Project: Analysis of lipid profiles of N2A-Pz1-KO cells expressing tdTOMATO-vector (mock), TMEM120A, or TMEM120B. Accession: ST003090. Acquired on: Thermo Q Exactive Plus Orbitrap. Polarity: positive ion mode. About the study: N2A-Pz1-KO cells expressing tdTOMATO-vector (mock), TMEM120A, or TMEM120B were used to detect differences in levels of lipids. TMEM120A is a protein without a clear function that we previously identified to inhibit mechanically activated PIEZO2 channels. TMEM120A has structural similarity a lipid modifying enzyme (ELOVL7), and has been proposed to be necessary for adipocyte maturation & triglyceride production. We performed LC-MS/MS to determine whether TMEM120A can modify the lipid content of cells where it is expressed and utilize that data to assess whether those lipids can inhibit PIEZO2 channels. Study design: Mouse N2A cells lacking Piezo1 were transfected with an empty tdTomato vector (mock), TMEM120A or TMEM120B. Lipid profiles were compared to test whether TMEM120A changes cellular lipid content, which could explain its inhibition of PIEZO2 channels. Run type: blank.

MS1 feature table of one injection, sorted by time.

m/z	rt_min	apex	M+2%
305.251	14.66	1.5e4	-
322.258	14.66	1.5e4	-
956.271	14.67	2.7e4	-
311.294	14.67	1.8e4	-
487.447	14.67	1.6e4	-
358.150	14.67	1.6e4	-
468.389	14.68	4.1e4	-
310.230	14.68	2.0e4	-
582.581	14.68	2.0e4	-
301.177	14.68	1.9e4	-
316.284	14.68	1.5e4	-
371.101	14.69	2.2e4	-
449.360	14.69	1.9e4	-
623.652	14.69	1.8e4	-
436.399	14.69	1.8e4	-
316.248	14.69	1.6e4	-
482.529	14.70	4.5e4	-
638.571	14.70	4.4e4	-
848.289	14.70	4.1e4	-
321.315	14.70	2.6e4	-
318.191	14.70	2.1e4	-
483.440	14.70	1.8e4	-
311.313	14.70	1.8e4	-
436.253	14.70	1.6e4	-
626.607	14.70	1.5e4	-
484.254	14.71	4.5e4	-
583.921	14.71	3.3e4	-
670.558	14.71	2.5e4	-
462.369	14.71	2.5e4	-
678.036	14.71	2.4e4	-
479.372	14.71	2.2e4	-
685.652	14.71	2.2e4	-
492.440	14.71	2.1e4	-
324.237	14.71	1.6e4	-
847.292	14.72	4.7e4	-
600.467	14.72	3.4e4	-
605.511	14.72	2.3e4	-
868.811	14.72	1.8e4	-
307.099	14.72	1.5e4	-
463.487	14.72	4.9e4	-
617.979	14.72	4.4e4	-
586.464	14.72	3.9e4	-
526.519	14.72	2.6e4	-
580.493	14.72	2.6e4	-
849.290	14.72	2.6e4	-
570.436	14.72	2.4e4	-
579.544	14.72	2.4e4	-
772.665	14.72	2.3e4	-
394.243	14.72	2.1e4	-
404.235	14.72	1.8e4	-
567.915	14.73	4.0e4	-
473.398	14.73	3.7e4	-
540.535	14.73	3.2e4	-
640.623	14.73	2.6e4	-
426.263	14.73	2.6e4	-
395.424	14.73	2.0e4	-
344.315	14.73	1.6e4	-
348.310	14.74	3.1e4	-
354.177	14.74	2.8e4	-
623.543	14.74	2.7e4	-
554.332	14.74	2.6e4	-
706.067	14.74	2.5e4	-
332.279	14.74	2.2e4	-
635.461	14.74	1.9e4	-
569.431	14.75	5.5e4	-
599.464	14.75	5.2e4	-
740.639	14.75	3.0e4	-
350.326	14.75	2.1e4	-
692.654	14.75	2.0e4	-
414.357	14.75	1.8e4	-
684.649	14.76	3.4e4	-
396.103	14.76	2.8e4	-
310.858	14.76	2.1e4	-
490.264	14.76	1.7e4	-
423.455	14.77	2.8e4	-
575.575	14.77	2.2e4	-
564.525	14.77	2.1e4	-
578.586	14.77	1.9e4	-
321.149	14.77	1.7e4	-
521.529	14.78	4.3e4	-
560.503	14.78	3.8e4	-
545.457	14.78	2.6e4	-
611.183	14.78	2.3e4	-
626.571	14.78	1.9e4	-
422.289	14.78	1.9e4	-
337.329	14.78	1.9e4	-
811.744	14.78	1.9e4	-
632.596	14.79	4.4e4	-
381.217	14.79	2.9e4	-
611.952	14.79	2.7e4	-
355.283	14.79	2.6e4	-
348.274	14.79	1.7e4	-
424.363	14.79	4.2e4	-
770.649	14.79	3.0e4	-
533.529	14.79	2.7e4	-
552.515	14.79	2.3e4	-
433.335	14.80	5.4e4	-
620.530	14.80	4.1e4	-
598.612	14.80	3.4e4	-
921.310	14.80	2.8e4	-
344.227	14.80	2.7e4	-
590.533	14.80	2.5e4	-
452.869	14.80	2.4e4	-
789.619	14.80	1.6e4	-
600.480	14.81	2.2e4	-
662.680	14.81	2.1e4	-
582.581	14.81	2.0e4	-
494.410	14.81	1.7e4	-
572.524	14.81	1.5e4	-
668.654	14.82	3.4e4	-
575.522	14.82	3.3e4	-
610.612	14.82	2.6e4	-
654.638	14.82	2.0e4	-
550.910	14.82	1.8e4	-
450.357	14.82	1.7e4	-
623.543	14.82	1.6e4	-
446.347	14.82	1.6e4	-
1058.294	14.83	4.0e4	-
567.914	14.83	3.2e4	-
430.243	14.83	2.9e4	-
392.227	14.83	2.0e4	-
310.230	14.83	1.6e4	-
532.471	14.83	1.6e4	-
479.371	14.83	1.4e4	-
313.273	14.84	5.4e4	-
603.605	14.84	3.1e4	-
630.581	14.84	2.9e4	-
551.895	14.84	2.7e4	-
370.331	14.84	2.0e4	-
428.381	14.84	1.7e4	-
446.238	14.84	1.7e4	-
584.560	14.84	1.7e4	-
633.505	14.85	2.5e4	-
698.628	14.85	2.3e4	-
436.253	14.85	1.8e4	-
326.378	14.85	1.6e4	-
321.149	14.85	1.5e4	-
535.544	14.85	4.3e4	-
319.226	14.85	1.9e4	-
442.300	14.85	1.7e4	-
552.446	14.86	4.5e4	-
612.628	14.86	4.2e4	-
1067.299	14.86	3.7e4	-
448.254	14.86	3.3e4	-
599.652	14.86	3.0e4	-
475.397	14.86	2.5e4	-
575.575	14.86	2.4e4	-
712.644	14.86	2.2e4	-
590.948	14.86	2.1e4	-
922.309	14.86	2.1e4	-
570.545	14.86	2.0e4	-
321.315	14.86	1.8e4	-
761.218	14.86	1.7e4	-
920.310	14.87	3.2e4	-
849.252	14.87	3.1e4	-
698.664	14.87	2.7e4	-
618.979	14.87	2.1e4	-
430.389	14.87	2.0e4	-
422.383	14.87	1.5e4	-
1066.799	14.89	4.7e4	-
584.633	14.89	3.1e4	-
388.253	14.89	1.4e4	-
1063.301	14.90	4.6e4	-
449.471	14.90	3.1e4	-
724.488	14.90	2.6e4	-
584.597	14.90	1.9e4	-
392.263	14.90	1.8e4	-
1030.290	14.90	1.8e4	-
369.383	14.90	1.4e4	-
549.559	14.91	5.5e4	-
640.586	14.91	3.6e4	-
582.618	14.91	1.9e4	-
305.251	14.91	1.4e4	-
566.586	14.91	4.4e4	-
766.534	14.91	2.5e4	-
596.633	14.91	2.3e4	-
584.472	14.91	1.8e4	-
359.206	14.91	1.8e4	-
407.009	14.91	1.7e4	-
650.680	14.92	2.3e4	-
315.252	14.92	1.7e4	-
302.196	14.92	1.6e4	-
408.309	14.92	1.5e4	-
337.329	14.92	1.4e4	-
490.461	14.92	1.3e4	-
647.011	14.93	2.9e4	-
628.586	14.93	2.4e4	-
529.888	14.93	2.3e4	-
614.483	14.93	2.2e4	-
469.328	14.93	2.2e4	-
798.680	14.93	2.1e4	-
536.576	14.93	2.0e4	-
405.299	14.93	1.9e4	-
477.502	14.94	4.9e4	-
1100.310	14.94	3.7e4	-
581.605	14.94	3.5e4	-
512.415	14.94	3.2e4	-
596.597	14.94	3.1e4	-
554.550	14.94	2.9e4	-
433.330	14.94	2.3e4	-
462.369	14.94	2.0e4	-
450.357	14.94	2.0e4	-
441.393	14.94	1.8e4	-
417.376	14.94	1.6e4	-
437.345	14.94	1.5e4	-
628.499	14.94	1.5e4	-
595.945	14.95	3.7e4	-
648.009	14.95	3.1e4	-
315.174	14.95	2.6e4	-
350.326	14.95	2.1e4	-
924.270	14.95	1.9e4	-
886.262	14.95	1.9e4	-
611.183	14.95	1.7e4	-
342.336	14.95	1.6e4	-
1140.818	14.96	4.7e4	-
642.566	14.96	2.9e4	-
544.493	14.96	2.8e4	-
594.617	14.97	4.8e4	-
567.914	14.97	3.8e4	-
563.575	14.97	3.3e4	-
540.447	14.97	3.1e4	-
404.235	14.97	1.9e4	-
437.471	14.97	1.8e4	-
428.381	14.97	1.3e4	-
1137.319	14.98	3.5e4	-
734.631	14.98	1.6e4	-
680.581	14.98	2.6e4	-
638.643	14.98	2.4e4	-
923.271	14.98	1.9e4	-
589.590	14.99	1.7e4	-
712.680	15.00	3.2e4	-
311.313	15.00	1.8e4	-
1141.817	15.00	1.7e4	-
812.696	15.01	4.9e4	-
678.711	15.01	2.8e4	-
396.103	15.01	1.8e4	-
324.237	15.01	1.6e4	-
310.858	15.01	1.5e4	-
596.944	15.01	1.5e4	-
1174.329	15.02	3.0e4	-
380.336	15.02	2.2e4	-
793.608	15.02	1.9e4	-
374.326	15.02	1.8e4	-
326.377	15.02	1.7e4	-
370.331	15.03	1.8e4	-
712.644	15.03	1.8e4	-
768.670	15.03	1.7e4	-
398.373	15.04	2.2e4	-
764.348	15.04	2.1e4	-
465.502	15.04	1.7e4	-
506.537	15.04	1.6e4	-
490.264	15.04	1.4e4	-
808.626	15.04	1.3e4	-
524.576	15.04	5.3e4	-
670.633	15.04	3.5e4	-
722.526	15.04	2.2e4	-
533.528	15.04	1.7e4	-
562.993	15.04	1.3e4	-
813.700	15.05	3.5e4	-
318.191	15.05	1.9e4	-
435.040	15.05	1.4e4	-
370.295	15.05	1.4e4	-
510.560	15.06	2.3e4	-
584.560	15.06	2.1e4	-
413.216	15.06	1.6e4	-
605.622	15.06	1.4e4	-
807.623	15.07	4.6e4	-
567.913	15.07	3.6e4	-
792.604	15.07	3.1e4	-
726.696	15.07	2.8e4	-
682.670	15.07	2.6e4	-
960.281	15.07	2.1e4	-
494.411	15.07	1.6e4	-
414.269	15.07	1.6e4	-
487.446	15.07	1.5e4	-
366.139	15.07	1.3e4	-
655.001	15.08	3.3e4	-
558.508	15.08	2.7e4	-
358.310	15.08	1.9e4	-
704.727	15.08	1.4e4	-
578.595	15.08	1.4e4	-
531.889	15.09	4.9e4	-
706.503	15.09	3.6e4	-
582.581	15.09	1.9e4	-
684.395	15.09	1.7e4	-
546.460	15.09	1.5e4	-
589.947	15.10	5.5e4	-
696.686	15.10	3.3e4	-
658.588	15.10	3.2e4	-
641.511	15.10	2.3e4	-
473.398	15.10	2.2e4	-
423.455	15.10	1.8e4	-
344.315	15.10	1.8e4	-
489.394	15.10	1.4e4	-
534.885	15.10	5.3e4	-
505.534	15.10	4.2e4	-
450.255	15.10	2.7e4	-
316.248	15.10	1.4e4	-
661.537	15.11	4.6e4	-
464.348	15.11	2.4e4	-
626.644	15.11	2.3e4	-
359.206	15.11	1.8e4	-
341.304	15.12	5.5e4	-
626.680	15.12	2.5e4	-
664.586	15.12	2.2e4	-
624.665	15.12	2.2e4	-
653.662	15.12	1.5e4	-
337.329	15.12	1.5e4	-
348.274	15.12	1.5e4	-
636.555	15.13	4.5e4	-
556.529	15.13	3.8e4	-
545.456	15.13	3.2e4	-
726.660	15.13	2.7e4	-
600.468	15.13	2.4e4	-
436.399	15.13	2.2e4	-
315.252	15.13	1.4e4	-
712.644	15.13	1.3e4	-
640.696	15.14	4.6e4	-
740.675	15.14	3.3e4	-
997.789	15.14	1.6e4	-
626.969	15.15	4.2e4	-
652.659	15.15	2.8e4	-
451.487	15.15	1.6e4	-
1034.799	15.15	1.5e4	-
507.513	15.15	1.3e4	-
612.664	15.15	1.3e4	-
410.240	15.16	3.1e4	-
324.238	15.16	1.6e4	-
450.357	15.16	1.5e4	-
655.678	15.17	1.4e4	-
544.508	15.17	4.2e4	-
608.633	15.17	3.0e4	-
682.597	15.17	2.8e4	-
465.502	15.17	1.7e4	-
473.431	15.17	1.6e4	-
598.016	15.17	1.6e4	-
446.238	15.17	1.5e4	-
369.383	15.17	1.4e4	-
577.591	15.18	2.9e4	-
567.914	15.19	3.6e4	-
740.712	15.19	3.5e4	-
370.295	15.19	1.5e4	-
885.366	15.19	1.3e4	-
561.560	15.19	1.3e4	-
699.594	15.20	3.9e4	-
591.607	15.20	3.0e4	-
654.675	15.20	2.9e4	-
670.597	15.20	2.9e4	-
640.660	15.20	2.4e4	-
445.408	15.20	1.4e4	-
333.334	15.20	1.3e4	-
623.652	15.21	2.6e4	-
710.701	15.21	2.3e4	-
645.652	15.21	2.2e4	-
533.528	15.21	1.5e4	-
550.911	15.21	1.5e4	-
436.254	15.22	1.7e4	-
563.522	15.22	1.7e4	-
302.196	15.22	1.5e4	-
491.518	15.23	3.1e4	-
520.553	15.23	1.7e4	-
637.668	15.23	1.6e4	-
451.450	15.23	1.6e4	-
351.304	15.23	1.6e4	-
451.908	15.23	1.5e4	-
566.569	15.23	1.4e4	-
622.649	15.23	4.6e4	-
700.598	15.23	1.8e4	-
733.619	15.24	3.2e4	-
720.758	15.24	1.7e4	-
417.336	15.24	1.3e4	-
624.628	15.25	3.7e4	-
692.727	15.25	2.0e4	-
519.549	15.26	4.9e4	-
636.664	15.26	3.8e4	-
652.004	15.26	3.0e4	-
605.622	15.26	2.7e4	-
609.637	15.26	1.6e4	-
664.020	15.27	1.7e4	-
360.362	15.27	1.4e4	-
732.616	15.28	5.1e4	-
592.949	15.28	3.6e4	-
420.295	15.28	2.0e4	-
638.681	15.28	1.8e4	-
408.310	15.28	1.3e4	-
572.524	15.29	3.9e4	-
567.913	15.29	3.6e4	-
706.743	15.29	2.5e4	-
359.206	15.29	1.6e4	-
413.217	15.29	1.4e4	-
536.035	15.29	1.4e4	-
671.637	15.29	1.4e4	-
603.963	15.29	1.3e4	-
420.404	15.29	1.3e4	-
436.240	15.29	1.3e4	-
533.565	15.30	2.3e4	-
442.300	15.30	1.5e4	-
464.430	15.30	1.5e4	-
482.337	15.30	1.4e4	-
694.705	15.30	1.4e4	-
